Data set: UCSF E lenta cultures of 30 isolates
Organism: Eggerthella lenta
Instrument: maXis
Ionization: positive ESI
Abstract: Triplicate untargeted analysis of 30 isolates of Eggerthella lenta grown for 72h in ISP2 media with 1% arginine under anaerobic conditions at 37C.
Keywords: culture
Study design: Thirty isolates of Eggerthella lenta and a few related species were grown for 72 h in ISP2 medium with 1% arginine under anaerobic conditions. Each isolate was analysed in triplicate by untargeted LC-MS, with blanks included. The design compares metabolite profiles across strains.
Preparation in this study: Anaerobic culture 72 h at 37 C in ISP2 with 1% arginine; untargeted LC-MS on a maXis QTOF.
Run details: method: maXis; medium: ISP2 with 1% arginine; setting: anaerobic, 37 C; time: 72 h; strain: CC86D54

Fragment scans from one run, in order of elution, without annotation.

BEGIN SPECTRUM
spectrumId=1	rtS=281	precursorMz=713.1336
#Mass,norm. int.
401.0412,15
400.0458,28
399.0420,100
373.0452,20
372.0558,14
371.0528,70
354.0420,11
353.0376,42
338.0742,10
337.0773,30
243.0147,12
241.0214,15
206.9832,15
188.9699,31
END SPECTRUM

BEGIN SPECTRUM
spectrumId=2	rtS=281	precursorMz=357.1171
#Mass,norm. int.
343.0190,37
342.0317,25
341.0171,64
301.0676,35
300.0624,92
299.0610,100
285.0029,26
283.0256,27
281.0579,59
265.0263,26
207.0318,36
191.0028,26
123.1186,29
83.0871,29
END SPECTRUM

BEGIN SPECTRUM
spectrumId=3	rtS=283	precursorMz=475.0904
#Mass,norm. int.
475.0915,100
385.1421,8
361.0371,9
338.6561,6
325.1314,8
318.1863,8
237.0765,6
224.9920,10
223.0092,9
211.1410,8
206.9740,7
177.0177,8
157.0184,8
123.0828,10
END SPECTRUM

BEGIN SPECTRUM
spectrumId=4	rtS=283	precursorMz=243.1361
#Mass,norm. int.
243.1381,100
241.1016,8
229.0169,7
227.0484,6
224.9979,6
218.0629,7
216.1687,8
211.0128,8
208.0017,8
195.0294,16
186.0356,9
140.0368,6
119.0845,7
112.0492,9
END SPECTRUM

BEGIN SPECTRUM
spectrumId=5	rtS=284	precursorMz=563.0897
#Mass,norm. int.
563.0895,100
561.1258,8
560.1282,7
508.0020,6
492.0536,5
491.0515,5
463.2045,4
420.9834,5
413.0572,4
395.1648,4
390.0198,4
241.0233,5
101.0572,4
95.0495,5
END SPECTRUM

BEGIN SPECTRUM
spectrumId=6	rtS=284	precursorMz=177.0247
#Mass,norm. int.
177.0230,74
172.9490,52
169.0320,72
152.0242,69
140.0426,81
139.0114,59
135.9260,52
132.9632,50
120.9999,57
119.0531,76
119.0036,88
114.9553,100
104.0503,48
93.0327,57
END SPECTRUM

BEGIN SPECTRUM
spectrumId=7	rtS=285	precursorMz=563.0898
#Mass,norm. int.
563.0929,100
561.1277,5
418.9973,3
400.9734,4
390.0227,3
389.8609,4
365.0057,3
298.0347,3
225.0423,4
206.0077,3
205.0066,4
188.9719,6
157.0206,4
106.9788,4
END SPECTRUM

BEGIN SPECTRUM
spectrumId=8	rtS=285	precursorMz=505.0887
#Mass,norm. int.
489.0477,12
421.0041,18
419.9965,21
418.9970,100
402.9710,36
401.9846,28
400.9848,51
384.9561,17
344.9775,22
327.9674,12
167.0563,31
157.0175,15
149.0459,17
91.0580,26
END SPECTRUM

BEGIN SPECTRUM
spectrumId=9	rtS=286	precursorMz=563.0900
#Mass,norm. int.
563.0907,100
561.1288,5
560.1237,9
492.0545,4
491.0556,4
490.9849,4
421.0006,4
402.0528,4
371.0557,4
174.0225,4
169.0859,4
123.0381,4
110.0717,4
97.0634,4
END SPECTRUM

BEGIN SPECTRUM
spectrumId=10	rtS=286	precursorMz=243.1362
#Mass,norm. int.
243.1384,100
231.9294,13
226.0430,43
214.0598,15
211.9985,14
207.1419,20
203.0274,14
198.9341,14
193.0020,17
186.0298,43
145.0616,15
115.0811,19
97.0667,14
83.0826,13
END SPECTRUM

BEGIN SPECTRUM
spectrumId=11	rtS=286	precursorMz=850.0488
#Mass,norm. int.
850.0559,14
809.9881,8
808.9954,8
807.9998,100
675.9739,13
451.0754,7
411.9466,8
319.9290,8
247.9360,10
245.9411,25
228.9098,9
227.9274,19
210.9222,8
175.9872,9
END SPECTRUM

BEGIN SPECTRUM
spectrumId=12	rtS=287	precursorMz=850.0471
#Mass,norm. int.
808.9979,12
808.0011,100
675.9824,7
563.9582,8
339.9379,7
338.0740,6
319.9250,6
245.9371,13
228.9127,9
212.9179,10
191.0426,6
185.9603,11
123.0426,8
113.0587,8
END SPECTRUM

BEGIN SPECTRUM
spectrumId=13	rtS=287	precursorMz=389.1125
#Mass,norm. int.
371.0524,85
354.0386,20
353.0388,55
299.0613,44
227.0242,37
226.0438,27
225.0421,100
223.0682,46
207.0315,34
206.9836,46
205.0054,42
191.0038,25
188.9715,53
130.9850,20
END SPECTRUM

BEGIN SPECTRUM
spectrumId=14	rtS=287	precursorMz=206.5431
#Mass,norm. int.
196.9778,9
195.0359,61
194.0156,41
192.0082,21
191.0020,100
187.0288,10
186.0318,28
178.9656,10
169.0330,11
151.0245,17
139.0074,11
125.9879,11
118.9988,10
75.0248,19
END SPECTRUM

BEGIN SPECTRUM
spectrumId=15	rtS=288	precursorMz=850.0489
#Mass,norm. int.
850.0439,17
809.0118,15
808.0025,100
693.9910,8
675.9888,6
457.1605,8
445.1760,7
371.0555,9
248.9164,7
227.9292,10
198.0517,8
137.0994,7
125.9918,10
112.9903,7
END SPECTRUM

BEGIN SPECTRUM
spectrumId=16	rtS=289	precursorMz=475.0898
#Mass,norm. int.
475.0897,100
473.3104,3
473.2297,4
420.0849,4
393.0355,4
280.9741,4
273.0161,3
252.9664,3
215.0618,3
197.0803,4
132.9619,4
122.0339,4
113.0631,6
99.0470,5
END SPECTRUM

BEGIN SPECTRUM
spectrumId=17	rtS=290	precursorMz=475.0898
#Mass,norm. int.
475.0894,100
428.7294,3
405.1722,5
371.0531,3
355.1369,4
319.1614,3
297.0594,3
269.9831,3
225.0750,3
224.9910,3
197.1458,3
153.0205,3
137.0589,5
137.0413,3
END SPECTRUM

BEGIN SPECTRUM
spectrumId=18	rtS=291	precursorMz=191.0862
#Mass,norm. int.
191.0847,100
189.0685,21
188.9807,10
165.9931,9
165.0693,12
162.9711,7
157.0623,12
151.0250,8
148.0542,10
142.0041,18
137.0940,15
132.9191,12
118.9816,13
91.0578,12
END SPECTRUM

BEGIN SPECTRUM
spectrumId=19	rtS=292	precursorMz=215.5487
#Mass,norm. int.
213.0445,12
208.9624,12
206.9820,8
205.0295,21
205.0018,9
204.0394,100
196.0225,61
195.0346,86
188.9709,15
187.0208,22
186.0300,56
177.0330,10
114.9531,8
91.0563,16
END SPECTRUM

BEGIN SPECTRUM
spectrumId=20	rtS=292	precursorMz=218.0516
#Mass,norm. int.
213.0454,25
207.0430,14
205.0373,23
204.0398,100
197.0218,20
196.0229,43
195.0344,63
190.9480,12
188.9725,21
186.0308,46
132.9648,15
114.9512,21
91.0571,12
75.0244,17
END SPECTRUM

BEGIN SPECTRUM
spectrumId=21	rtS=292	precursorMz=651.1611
#Mass,norm. int.
343.0729,6
339.0729,13
338.0784,28
337.0763,100
335.0672,5
334.0681,8
END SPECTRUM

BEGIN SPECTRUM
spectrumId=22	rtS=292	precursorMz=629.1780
#Mass,norm. int.
316.0971,9
315.0941,39
301.0619,14
300.0627,27
299.0636,100
297.0821,7
283.0344,13
282.0535,16
281.0530,56
267.0020,9
265.0207,16
248.9875,10
225.0439,17
207.0331,9
END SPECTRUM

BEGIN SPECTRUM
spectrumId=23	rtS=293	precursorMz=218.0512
#Mass,norm. int.
213.0444,31
207.0374,9
205.0368,32
204.0403,77
197.0220,29
196.0275,43
195.0354,100
188.9735,11
187.0259,19
186.0290,42
169.0085,10
130.9849,9
114.9536,14
75.0255,16
END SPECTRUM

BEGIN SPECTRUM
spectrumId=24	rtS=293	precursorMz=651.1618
#Mass,norm. int.
339.0735,11
338.0766,24
337.0755,100
334.0676,4
END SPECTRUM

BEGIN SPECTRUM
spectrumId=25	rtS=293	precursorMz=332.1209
#Mass,norm. int.
325.0591,20
299.0609,64
283.0285,25
281.0526,16
266.9507,15
265.0198,14
264.9702,18
225.0454,84
223.0653,100
209.0115,22
207.0330,43
195.0355,75
191.0013,26
186.0292,60
END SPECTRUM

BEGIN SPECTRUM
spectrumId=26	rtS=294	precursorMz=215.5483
#Mass,norm. int.
205.0298,13
204.0373,97
195.0343,92
186.0303,100
152.0327,14
149.0490,14
145.0533,12
130.9859,16
125.0408,13
123.0807,25
114.9534,36
97.0682,17
93.0356,25
75.0264,23
END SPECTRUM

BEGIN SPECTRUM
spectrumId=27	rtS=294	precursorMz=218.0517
#Mass,norm. int.
204.0436,80
199.9306,8
196.0284,15
195.0351,100
188.9731,31
187.0323,28
186.0298,60
179.0024,10
151.0233,11
148.9991,10
139.0099,8
133.0141,10
132.9638,8
91.0577,9
END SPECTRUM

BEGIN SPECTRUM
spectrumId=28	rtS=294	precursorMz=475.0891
#Mass,norm. int.
475.0896,100
473.2822,1
405.1657,1
371.0650,2
361.0374,1
353.0363,1
351.1339,2
255.0346,2
197.0786,1
137.0557,2
131.0059,1
123.0429,3
101.0592,2
83.0859,2
END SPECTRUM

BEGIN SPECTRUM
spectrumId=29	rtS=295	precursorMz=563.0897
#Mass,norm. int.
563.0863,100
561.1345,7
403.0861,8
389.0643,7
371.0475,8
337.0737,12
330.2235,6
271.1165,9
268.1503,7
232.1076,7
211.0294,7
169.0912,7
123.0397,6
111.0695,6
END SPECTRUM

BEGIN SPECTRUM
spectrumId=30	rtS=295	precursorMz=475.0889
#Mass,norm. int.
475.0882,100
473.2308,22
473.0366,32
385.1785,16
359.0225,17
344.0486,13
320.9848,12
314.6626,12
191.0013,12
139.0761,15
137.0951,17
123.0414,23
97.0672,12
85.0644,13
END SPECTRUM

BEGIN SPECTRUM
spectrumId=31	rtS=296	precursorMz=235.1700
#Mass,norm. int.
235.1694,100
223.0362,6
212.1026,5
212.0492,5
209.1044,8
193.0929,11
179.1095,7
172.9841,6
172.0715,6
133.1010,5
133.0133,5
121.0600,7
120.0817,6
90.9785,6
END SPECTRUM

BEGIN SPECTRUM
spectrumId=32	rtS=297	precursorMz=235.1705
#Mass,norm. int.
219.1266,31
206.0890,37
193.0534,43
186.0311,83
178.0688,52
175.1243,65
172.9433,100
164.0801,91
157.0513,81
107.0854,50
103.1185,80
90.9481,63
END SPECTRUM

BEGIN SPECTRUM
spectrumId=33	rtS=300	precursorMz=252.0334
#Mass,norm. int.
252.0352,100
234.0242,12
233.1734,10
211.9818,12
196.1267,11
194.1256,9
193.0827,19
145.0994,11
132.1103,11
115.0747,10
111.0461,11
95.0889,11
85.0283,10
83.0883,17
END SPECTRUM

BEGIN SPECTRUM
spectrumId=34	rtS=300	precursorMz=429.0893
#Mass,norm. int.
429.0865,20
427.1083,19
361.0315,32
360.0242,23
359.0270,100
324.9900,19
252.9834,19
225.0401,21
206.0121,19
205.0025,26
188.9707,23
147.0637,22
140.0219,35
91.0572,31
END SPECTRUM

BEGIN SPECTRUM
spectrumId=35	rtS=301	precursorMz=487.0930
#Mass,norm. int.
487.0934,100
485.1179,8
431.1046,1
373.0557,1
365.1502,1
361.1736,1
353.1996,1
299.0816,1
299.0502,1
227.0457,2
226.0513,2
225.0566,2
223.0681,3
113.0600,2
END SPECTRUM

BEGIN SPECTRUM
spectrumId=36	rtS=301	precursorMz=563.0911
#Mass,norm. int.
563.0916,100
561.1310,2
560.1148,1
507.0871,2
491.0541,2
365.0406,1
338.0763,1
281.0018,2
224.9962,1
209.0972,1
191.1117,2
186.0294,2
123.0432,2
103.0744,1
END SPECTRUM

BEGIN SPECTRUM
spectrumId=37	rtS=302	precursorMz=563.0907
#Mass,norm. int.
563.0906,100
561.1190,2
560.1268,3
549.1053,2
434.2630,2
372.0655,2
360.0255,4
266.0781,2
251.0922,2
206.9856,2
177.0609,3
165.9995,2
157.0553,3
138.9918,2
END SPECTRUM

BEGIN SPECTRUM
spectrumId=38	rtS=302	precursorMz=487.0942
#Mass,norm. int.
487.0949,100
485.1179,17
420.1866,3
393.1340,3
301.0586,4
237.1035,3
221.0518,3
178.0254,4
169.0873,4
158.0563,5
145.0637,3
145.0280,3
143.0009,3
112.0159,3
END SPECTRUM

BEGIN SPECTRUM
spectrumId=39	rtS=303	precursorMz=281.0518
#Mass,norm. int.
281.0523,61
279.1199,19
268.9981,16
268.0042,29
267.0011,100
265.0219,49
249.9867,20
248.9908,87
225.0458,29
209.0108,25
195.0015,17
193.9766,16
192.9782,23
191.0006,25
END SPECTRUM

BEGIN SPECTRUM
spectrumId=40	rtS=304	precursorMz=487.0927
#Mass,norm. int.
487.0933,100
485.1086,3
432.0814,1
301.0654,1
300.0656,1
257.1876,1
227.0353,1
225.0454,2
207.0447,1
207.0151,1
END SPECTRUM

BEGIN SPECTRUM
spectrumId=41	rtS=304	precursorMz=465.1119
#Mass,norm. int.
429.0938,17
301.0606,16
300.0650,24
299.0630,100
283.0341,16
281.0535,53
265.0192,14
248.9880,19
226.0454,15
225.0448,70
223.0658,33
209.0124,14
207.0329,42
191.0027,18
END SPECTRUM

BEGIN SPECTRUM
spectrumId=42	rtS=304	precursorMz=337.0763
#Mass,norm. int.
337.0764,100
335.2229,5
335.1860,4
335.1131,4
301.0648,3
300.0951,3
299.0645,12
294.1396,3
284.0457,4
283.0283,3
265.0199,5
227.0362,6
159.0330,3
114.9514,4
END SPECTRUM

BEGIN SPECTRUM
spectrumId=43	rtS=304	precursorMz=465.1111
#Mass,norm. int.
430.0881,17
429.0895,24
359.0300,16
355.0683,14
301.0610,16
300.0647,32
299.0628,100
281.0525,46
267.0011,17
226.0466,13
225.0426,59
223.0666,31
207.0336,29
191.0038,15
END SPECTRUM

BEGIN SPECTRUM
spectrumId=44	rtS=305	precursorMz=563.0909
#Mass,norm. int.
563.0903,100
560.1259,6
498.4860,4
483.1109,4
430.1671,5
371.0536,7
230.0882,5
205.0181,10
144.0882,4
123.0474,5
115.0764,5
114.9528,5
105.0705,4
101.0632,5
END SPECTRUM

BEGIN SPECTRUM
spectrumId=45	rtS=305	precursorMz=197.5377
#Mass,norm. int.
195.0342,100
188.9694,9
186.0312,49
182.8383,8
177.0243,12
170.9620,6
153.1091,7
151.0287,15
148.9934,7
137.0024,8
130.9827,12
118.9980,6
114.9535,7
75.0267,25
END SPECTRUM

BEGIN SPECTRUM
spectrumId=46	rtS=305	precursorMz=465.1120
#Mass,norm. int.
429.0909,13
355.0674,24
300.0646,23
299.0608,53
281.0533,28
265.0187,23
248.9909,19
226.0423,13
225.0446,100
224.0635,16
223.0669,39
208.0379,19
207.0355,38
149.0458,21
END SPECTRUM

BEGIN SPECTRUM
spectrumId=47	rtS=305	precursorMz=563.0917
#Mass,norm. int.
563.0861,100
561.3930,17
561.1304,17
560.1400,47
450.5044,18
372.0572,19
329.1266,19
309.1997,18
305.1641,16
304.1039,18
290.0986,17
209.0807,23
197.0808,17
130.0486,18
END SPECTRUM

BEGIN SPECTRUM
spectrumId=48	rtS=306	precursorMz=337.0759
#Mass,norm. int.
337.0771,100
335.2201,3
335.1777,3
300.0783,2
299.0653,6
297.0807,2
291.1202,2
281.0537,4
266.9958,2
247.0188,2
225.0406,2
135.0794,2
123.0753,2
97.1013,2
END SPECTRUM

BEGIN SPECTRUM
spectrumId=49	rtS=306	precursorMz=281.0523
#Mass,norm. int.
281.0510,47
279.1160,17
268.9890,26
266.9987,100
265.0207,34
248.9889,21
247.0150,15
226.0484,17
225.0441,25
191.0018,19
176.9886,26
106.0173,13
93.0761,13
83.0526,13
END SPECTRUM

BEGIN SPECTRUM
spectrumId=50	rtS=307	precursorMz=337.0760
#Mass,norm. int.
337.0768,100
335.1474,2
302.0636,1
300.0574,3
299.0632,8
281.0570,4
248.9890,1
226.0455,1
225.0651,1
207.0324,2
197.0301,1
163.0739,1
102.0896,1
84.0814,1
END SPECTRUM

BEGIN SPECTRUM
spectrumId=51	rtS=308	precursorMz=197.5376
#Mass,norm. int.
196.0335,19
195.0360,100
187.0300,12
186.0304,92
177.0258,11
167.0046,5
151.0260,5
149.9949,4
130.9872,5
114.9541,5
75.0260,8
END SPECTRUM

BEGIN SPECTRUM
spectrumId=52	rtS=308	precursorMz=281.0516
#Mass,norm. int.
281.0517,88
279.1174,33
279.0797,17
267.9988,22
267.0072,100
266.0226,17
265.0248,55
250.9871,19
248.9891,82
225.0435,27
223.0242,16
207.0321,35
205.0164,18
123.0747,16
END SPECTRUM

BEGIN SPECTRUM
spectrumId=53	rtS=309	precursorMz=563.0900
#Mass,norm. int.
563.0912,100
561.3344,3
561.1259,2
439.1671,2
404.9368,2
397.0425,2
337.0754,3
307.1175,2
211.0898,3
189.0264,2
181.0851,3
157.0214,2
139.0040,3
134.0924,2
END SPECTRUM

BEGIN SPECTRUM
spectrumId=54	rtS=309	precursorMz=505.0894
#Mass,norm. int.
490.0518,23
489.0603,32
420.9967,18
418.9989,100
403.9628,14
402.9679,42
401.9823,29
400.9851,57
386.9489,13
384.9592,20
344.9799,23
326.9653,19
149.0471,39
147.0664,16
END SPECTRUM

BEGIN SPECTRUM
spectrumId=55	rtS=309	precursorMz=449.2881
#Mass,norm. int.
449.2873,100
437.1971,16
419.1910,14
401.1684,12
371.0495,22
359.0317,11
241.0246,19
190.0457,13
188.9752,19
172.9939,13
157.0865,13
101.0610,16
99.0828,12
87.0443,12
END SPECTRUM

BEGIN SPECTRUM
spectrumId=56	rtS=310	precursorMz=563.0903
#Mass,norm. int.
563.0915,100
560.1312,5
519.3134,3
509.0823,3
493.2365,3
458.1601,3
345.1595,3
337.0782,7
260.0193,3
193.0407,3
149.1310,4
149.0848,3
147.0770,2
139.0067,6
END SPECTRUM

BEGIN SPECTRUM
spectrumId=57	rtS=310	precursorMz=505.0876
#Mass,norm. int.
460.1737,15
457.1793,11
420.9872,12
419.9980,23
418.9938,100
402.9691,28
401.1956,11
400.9952,26
386.9434,13
384.9517,20
330.9600,12
321.2292,10
314.9248,11
149.0475,14
END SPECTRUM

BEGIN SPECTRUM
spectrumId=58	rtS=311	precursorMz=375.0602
#Mass,norm. int.
361.0284,24
360.0313,25
359.0271,100
357.0513,13
299.0511,11
283.0291,10
270.9758,12
269.0148,10
250.9722,20
225.0457,13
223.0655,26
209.0094,12
207.0282,11
91.0579,12
END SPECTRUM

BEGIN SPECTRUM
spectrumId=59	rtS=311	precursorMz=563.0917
#Mass,norm. int.
563.0912,100
390.0609,11
378.1640,9
280.9987,10
279.6906,9
237.1079,11
236.1401,10
227.9426,9
227.1383,9
171.0357,10
153.0863,8
139.0043,12
111.0464,9
99.0462,9
END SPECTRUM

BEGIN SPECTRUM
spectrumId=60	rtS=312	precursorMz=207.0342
#Mass,norm. int.
207.0327,100
192.0218,9
191.0007,68
186.0306,9
179.9630,13
178.9680,10
175.9752,10
151.0316,16
133.0166,12
123.0821,10
118.9956,9
115.0005,10
84.9608,10
75.0263,11
END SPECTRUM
